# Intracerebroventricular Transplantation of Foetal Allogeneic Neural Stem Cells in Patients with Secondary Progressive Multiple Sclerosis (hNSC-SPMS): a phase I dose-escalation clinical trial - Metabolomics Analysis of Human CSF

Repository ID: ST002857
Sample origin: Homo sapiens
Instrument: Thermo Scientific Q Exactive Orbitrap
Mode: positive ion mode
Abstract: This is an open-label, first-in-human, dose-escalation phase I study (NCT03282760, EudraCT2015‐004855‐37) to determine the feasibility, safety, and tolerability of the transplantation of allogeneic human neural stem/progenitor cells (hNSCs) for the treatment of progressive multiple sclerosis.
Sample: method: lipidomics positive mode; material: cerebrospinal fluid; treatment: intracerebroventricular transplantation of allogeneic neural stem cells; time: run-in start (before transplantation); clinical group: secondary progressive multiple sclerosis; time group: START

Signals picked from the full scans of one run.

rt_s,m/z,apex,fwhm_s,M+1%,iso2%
48,497.201,3.2e4,5,-,-
48,543.307,3.0e4,5,-,-
48,518.311,2.7e4,6,-,-
48,299.220,2.5e4,5,-,-
48,182.066,2.4e4,26,-,-
48,153.102,2.4e4,33,-,-
48,220.971,2.3e4,24,-,-
48,508.189,2.1e4,17,-,-
48,191.092,2.1e4,17,-,-
50,455.253,8.8e4,6,-,-
50,184.045,5.4e4,87,-,-
50,431.004,5.4e4,33,-,-
50,191.085,4.1e4,5,-,-
50,255.193,3.8e4,6,-,-
50,143.036,3.1e4,37,-,-
50,225.160,2.8e4,40,-,-
50,241.049,2.6e4,22,-,-
50,239.149,2.4e4,32,-,-
50,157.097,2.2e4,21,-,-
50,144.102,1.8e4,22,-,-
51,241.086,1.8e5,63,-,-
51,222.055,6.7e4,56,-,-
51,486.995,5.7e4,32,-,-
51,200.113,1.7e4,17,-,-
52,183.061,1.2e5,63,-,-
52,206.077,9.3e4,51,-,-
52,349.000,7.1e4,36,-,-
52,404.993,6.4e4,56,-,-
52,204.090,4.4e4,59,-,-
52,202.056,4.2e4,40,-,-
52,185.059,2.1e4,23,-,-
52,206.989,2.1e4,16,-,-
52,242.124,1.9e4,17,-,-
52,246.144,1.7e4,10,-,-
53,142.035,1.9e5,66,-,-
53,167.048,1.3e5,63,-,-
53,389.015,8.5e4,55,37,-
53,199.039,4.7e4,60,-,-
53,249.185,3.5e4,7,-,-
53,364.979,2.6e4,22,-,-
53,369.067,1.6e4,6,-,-
55,335.125,1.0e5,9,-,-
55,353.069,4.9e4,10,-,-
55,218.033,1.9e4,18,-,-
56,443.254,2.5e4,10,-,-
56,172.097,1.8e4,12,-,-
56,651.122,1.6e4,10,-,-
57,200.201,4.6e4,5,-,-
57,387.193,4.4e4,5,-,-
57,397.141,3.2e4,16,-,-
57,218.107,2.9e4,37,-,-
57,363.156,2.6e4,18,-,-
57,347.005,2.3e4,16,-,-
57,446.981,2.2e4,19,-,-
57,176.023,1.7e4,14,-,-
59,301.141,1.8e5,8,19,-
59,486.095,6.9e4,7,-,-
59,179.076,5.7e4,44,-,-
59,228.159,4.1e4,65,-,-
59,320.256,3.2e4,7,-,-
59,379.130,2.9e4,16,-,-
59,354.311,2.9e4,9,-,-
59,489.224,2.6e4,18,-,-
59,505.198,2.0e4,9,-,-
60,318.240,6.7e4,22,-,-
60,209.081,4.2e4,17,-,-
60,160.045,4.1e4,58,-,-
60,199.075,3.0e4,59,-,-
60,260.080,2.5e4,34,-,-
60,457.199,2.0e4,10,-,-
60,364.016,1.8e4,19,-,-
60,381.167,1.6e4,13,-,-
61,144.032,3.0e4,58,-,-
61,442.228,1.6e4,8,-,-
63,413.073,2.1e5,12,28,16
63,429.047,7.5e4,7,-,-
63,182.032,3.0e4,49,-,-
63,390.298,2.9e4,17,-,-
63,297.242,2.4e4,34,-,-
63,338.341,2.1e4,19,-,-
63,424.217,1.7e4,14,-,-
64,158.012,1.0e5,60,-,-
64,391.091,5.4e4,8,-,-
64,487.280,3.5e4,10,-,-
64,186.086,2.5e4,37,-,-
64,416.036,1.9e4,7,-,-
64,194.118,1.7e4,10,-,-
65,487.092,1.3e5,8,40,32
65,297.204,1.1e5,5,-,-
65,503.066,6.9e4,7,-,-
65,465.110,4.8e4,8,-,-
65,202.129,4.5e4,86,-,-
65,257.211,3.7e4,5,-,-
65,521.183,2.4e4,35,-,-
65,201.097,2.3e4,23,-,-
65,300.024,2.2e4,14,-,-
65,301.044,2.2e4,14,-,-
65,420.332,2.0e4,7,-,-
65,420.970,2.0e4,17,-,-
65,505.086,1.9e4,7,-,-
67,244.103,9.0e4,77,-,-
67,331.188,5.9e4,8,-,-
67,221.117,5.1e4,9,-,-
67,385.119,4.6e4,7,-,-
67,448.099,3.6e4,8,-,-
67,348.039,3.0e4,41,-,-
67,286.078,2.8e4,23,-,-
67,346.126,2.7e4,22,-,-
67,471.214,2.1e4,10,-,-
68,264.172,3.2e4,22,-,-
68,290.269,3.0e4,31,-,-
68,347.121,2.3e4,17,-,-
68,185.128,2.3e4,21,-,-
68,762.178,2.2e4,18,-,-
68,186.149,1.9e4,21,-,-
68,130.159,1.9e4,21,-,-
69,361.102,2.8e4,21,-,-
70,334.116,2.1e5,8,-,-
70,137.719,6.7e4,9,-,-
70,419.065,5.0e4,13,-,-
70,272.048,4.9e4,7,-,-
70,203.093,3.7e4,55,-,-
72,230.981,2.6e5,7,-,-
72,265.089,2.5e5,7,-,-
72,252.035,2.5e5,7,-,-
72,286.099,2.4e5,7,-,-
72,266.998,2.3e5,7,-,-
72,267.034,2.1e5,7,-,-
72,288.078,2.0e5,6,-,-
72,270.068,1.9e5,6,-,-
72,192.979,1.8e5,6,-,-
72,230.998,1.8e5,7,-,-
72,253.016,1.8e5,7,-,-
72,251.003,1.6e5,7,-,-
72,208.031,1.6e5,7,-,-
72,253.996,1.5e5,6,-,-
72,271.065,1.3e5,6,-,-
72,308.025,1.3e5,7,-,-
72,254.014,1.2e5,7,-,-
72,289.076,1.1e5,9,-,-
72,268.088,1.1e5,7,-,-
72,327.253,8.1e4,26,-,-
72,208.040,7.6e4,7,-,-
72,247.012,7.1e4,6,-,-
72,438.615,6.7e4,7,-,-
72,291.195,5.9e4,9,-,-
72,291.038,5.2e4,5,-,-
72,273.045,5.1e4,6,-,-
72,128.107,5.0e4,64,-,-
72,294.243,4.6e4,17,-,-
72,204.116,3.5e4,28,-,-
72,156.102,3.0e4,36,-,-
73,268.978,2.6e5,7,-,-
73,212.081,2.6e5,6,-,-
73,415.087,2.6e5,5,-,-
73,179.877,2.5e5,7,-,-
73,153.003,2.2e5,5,-,-
73,284.047,2.1e5,7,-,-
73,152.024,2.0e5,5,-,-
73,266.087,2.0e5,7,-,-
73,303.055,2.0e5,6,-,-
73,287.097,1.9e5,7,-,-
73,192.091,1.9e5,5,-,-
73,194.030,1.9e5,5,-,-
73,193.050,1.5e5,5,-,-
73,170.034,1.4e5,6,-,-
73,177.126,1.4e5,7,-,-
73,153.021,1.3e5,5,-,-
73,433.062,1.2e5,6,-,-
73,255.108,9.8e4,9,-,-
73,290.058,8.9e4,7,-,-
73,345.067,8.5e4,6,-,-
73,237.079,8.4e4,9,-,-
73,134.640,8.3e4,6,-,-
73,194.047,7.9e4,6,-,-
73,449.050,7.8e4,6,-,-
73,291.056,5.9e4,9,-,-
73,345.102,5.8e4,6,-,-
73,166.054,5.4e4,60,-,-
73,447.164,5.2e4,11,-,-
73,178.475,5.0e4,5,-,-
73,327.147,4.5e4,6,-,-
73,140.986,4.2e4,49,-,-
73,333.085,3.7e4,7,-,-
73,139.988,3.5e4,54,-,-
74,435.055,2.5e5,5,34,-
74,140.002,2.0e5,61,-,-
74,280.263,1.4e5,10,-,-
74,361.007,1.1e5,5,-,-
74,455.253,1.1e5,7,-,-
74,382.044,8.7e4,4,-,-
74,320.256,8.2e4,10,-,-
74,489.058,7.4e4,4,-,-
74,298.274,6.5e4,11,-,-
74,397.201,6.0e4,7,-,-
74,288.253,5.6e4,13,-,-
74,168.102,3.9e4,63,-,-
74,358.049,3.8e4,6,-,-
74,371.315,3.8e4,59,-,-
74,485.273,3.6e4,40,-,-
74,163.075,3.0e4,24,-,-
74,146.117,3.0e4,61,-,-
75,373.294,2.3e5,9,25,-
75,185.082,2.0e5,101,-,-
75,390.321,1.4e5,8,-,-
75,397.292,1.2e5,13,-,-
75,431.347,1.1e5,8,-,-
75,166.052,1.0e5,74,-,-
75,163.063,3.0e4,47,-,-
75,230.175,2.6e4,35,-,-
77,597.200,4.6e4,59,-,-
78,326.093,1.0e5,67,36,30
78,423.214,6.6e4,15,-,-
78,411.010,5.8e4,14,-,-
78,269.247,5.7e4,22,-,-
78,330.009,3.8e4,15,-,-
78,286.996,3.1e4,14,-,-
78,260.080,3.1e4,15,-,-
78,183.098,2.6e4,6,-,-
79,186.079,2.5e5,103,-,-
79,161.066,1.8e5,63,-,-
79,367.070,6.6e4,51,-,-
79,249.185,4.0e4,6,-,-
79,284.972,3.8e4,14,-,-
79,486.996,2.7e4,9,-,-
80,313.143,7.9e4,21,-,-
80,158.049,4.4e4,57,-,-
80,262.150,3.6e4,49,-,-
80,210.120,3.3e4,34,-,-
80,426.987,2.4e4,10,-,-
82,486.095,9.9e4,8,-,-
82,303.077,5.3e4,46,-,-
82,202.056,3.0e4,10,-,-
82,512.416,2.6e4,5,-,-
82,307.062,2.6e4,8,-,-
82,176.983,2.6e4,6,-,-
83,296.258,1.4e5,15,-,-
83,496.339,6.2e4,8,-,-
83,200.201,5.7e4,8,-,-
83,322.990,5.4e4,41,-,-
83,354.311,5.2e4,15,-,-
83,228.232,5.0e4,11,-,-
83,286.078,4.0e4,13,-,-
83,426.369,3.8e4,14,-,-
83,390.297,3.6e4,14,-,-
83,218.106,3.3e4,14,-,-
83,368.316,3.2e4,11,-,-
83,468.389,2.9e4,13,-,-
83,338.341,2.5e4,6,-,-
84,301.141,1.5e5,13,-,-
84,279.159,1.3e5,18,-,-
84,205.086,9.0e4,18,-,-
84,350.305,6.5e4,14,-,-
84,209.081,5.6e4,15,-,-
84,279.232,5.3e4,26,-,-
84,230.248,4.1e4,31,-,-
84,267.171,3.3e4,9,-,-
84,148.133,2.3e4,6,-,-
84,521.183,2.0e4,8,-,-
84,368.071,2.0e4,8,-,-
86,539.128,1.0e5,8,-,-
86,479.319,5.6e4,44,-,-
86,183.011,3.0e4,15,-,-
87,577.084,7.5e4,5,-,-
87,278.248,6.3e4,13,-,-
87,521.136,4.4e4,60,-,-
87,225.160,3.2e4,15,-,-
88,521.118,1.7e5,6,48,-
88,561.110,1.6e5,6,45,-
88,447.099,1.5e5,10,-,-
88,597.180,1.4e5,5,53,-
88,487.093,1.1e5,10,-,-
88,488.093,6.1e4,11,-,-
88,465.110,5.1e4,5,-,-
88,283.263,4.1e4,31,-,-
88,503.107,4.0e4,11,-,-
88,612.164,2.7e4,5,-,-
89,385.243,2.0e5,9,-,-
89,303.253,1.8e5,5,-,-
89,618.100,1.6e5,6,-,-
89,669.221,8.7e4,79,65,-
89,377.196,4.0e4,35,-,-
89,399.177,3.7e4,8,-,-
91,376.318,1.5e5,4,-,-
91,297.203,8.1e4,5,-,-
91,348.289,6.0e4,16,-,-
91,274.274,4.0e4,52,-,-
93,359.062,2.3e5,5,-,-
93,331.105,2.3e5,15,-,-
93,133.013,2.3e5,7,-,-
93,243.071,2.2e5,4,-,-
93,545.120,2.1e5,5,-,-
93,287.097,2.0e5,11,-,-
93,450.113,2.0e5,4,-,-
93,170.034,1.8e5,10,-,-
93,254.014,1.4e5,9,-,-
93,345.067,1.1e5,10,-,-
93,147.062,1.0e5,5,-,-
93,178.475,9.8e4,6,-,-
93,185.086,9.3e4,62,-,-
93,234.007,8.7e4,7,-,-
93,449.096,6.6e4,20,-,-
93,329.035,6.6e4,9,-,-
93,154.097,4.3e4,59,-,-
94,286.099,2.7e5,10,-,-
94,252.035,2.7e5,7,-,-
94,303.055,2.5e5,7,-,-
94,288.079,2.4e5,7,-,-
94,230.981,2.4e5,9,-,-
94,192.980,2.2e5,10,-,-
94,194.030,2.1e5,9,-,-
94,193.050,2.1e5,9,-,-
94,177.126,2.1e5,9,-,-
94,268.089,2.0e5,6,-,-
94,253.016,2.0e5,7,-,-
94,289.076,1.9e5,9,-,-
94,125.100,1.6e5,9,-,-
94,265.018,1.5e5,10,-,-
94,134.639,1.3e5,10,-,-
94,374.302,1.3e5,9,-,-
94,235.118,1.3e5,7,-,-
94,359.137,1.3e5,5,-,-
94,253.996,1.2e5,9,-,-
94,290.059,1.1e5,7,-,-
94,208.040,1.0e5,7,-,-
94,271.066,1.0e5,12,-,-
94,327.056,1.0e5,10,-,-
94,345.101,9.9e4,10,-,-
94,269.977,9.8e4,6,-,-
94,438.614,9.3e4,7,-,-
94,194.070,8.9e4,6,-,-
94,286.009,8.8e4,10,-,-
94,415.072,8.5e4,6,-,-
94,497.171,8.5e4,5,-,-
94,206.044,8.3e4,6,-,-
94,267.998,7.5e4,12,-,-
94,247.012,7.2e4,9,-,-
94,344.088,6.5e4,11,-,-
94,203.076,6.0e4,82,-,-
94,255.232,5.9e4,42,-,-
94,705.211,5.5e4,26,-,-
94,171.149,5.4e4,96,-,-
94,327.147,5.1e4,9,-,-
94,305.109,5.0e4,26,-,-
94,438.379,4.7e4,21,-,-
94,461.289,4.6e4,46,-,-
94,200.996,4.4e4,66,-,-
94,200.023,3.6e4,62,-,-
95,472.102,2.0e5,7,-,-
95,410.374,2.0e5,7,-,-
95,433.063,1.7e5,12,41,88
95,308.025,1.7e5,9,-,-
95,473.100,1.4e5,9,-,-
95,270.068,1.2e5,11,-,-
95,487.079,1.1e5,10,-,-
95,295.175,8.8e4,10,-,-
95,272.048,7.8e4,9,-,-
95,291.056,7.1e4,6,-,-
95,291.038,6.7e4,7,-,-
95,175.040,6.1e4,5,-,-
97,357.050,2.0e5,17,22,-
97,140.002,1.8e5,44,-,-
97,397.293,1.5e5,9,-,-
97,263.237,1.5e5,9,-,-
97,436.166,1.5e5,15,-,-
97,159.033,1.1e5,87,-,-
97,255.108,9.9e4,14,-,-
97,308.116,6.6e4,12,-,-
97,191.055,5.8e4,6,-,-
97,299.258,5.5e4,26,-,-
97,281.247,5.2e4,19,-,-
97,269.211,5.0e4,62,-,-
97,451.075,4.9e4,5,-,-
97,187.144,4.7e4,21,-,-
98,449.079,2.1e5,7,-,-
98,361.007,1.5e5,9,-,-
98,473.081,1.3e5,7,-,-
98,339.289,1.2e5,16,-,-
98,466.104,1.1e5,5,-,-
98,382.044,1.1e5,12,-,-
98,471.060,9.7e4,5,-,-
98,298.274,8.9e4,7,-,-
98,489.058,8.8e4,9,-,-
98,239.076,7.3e4,5,-,-
98,448.185,7.1e4,6,-,-
98,344.976,6.1e4,5,-,-
98,324.058,5.0e4,7,-,-
99,373.294,2.6e5,14,-,-
99,589.327,2.1e5,5,-,-
99,390.321,2.0e5,10,-,-
99,431.347,1.4e5,5,-,-
99,411.250,8.7e4,14,-,-
99,265.168,4.4e4,10,-,-
100,167.048,8.0e4,11,-,-
100,403.232,6.8e4,20,-,-
100,342.071,5.2e4,9,-,-
100,322.990,5.1e4,9,-,-
100,670.243,4.2e4,12,-,-
100,180.978,4.1e4,9,-,-
100,418.222,3.8e4,9,-,-
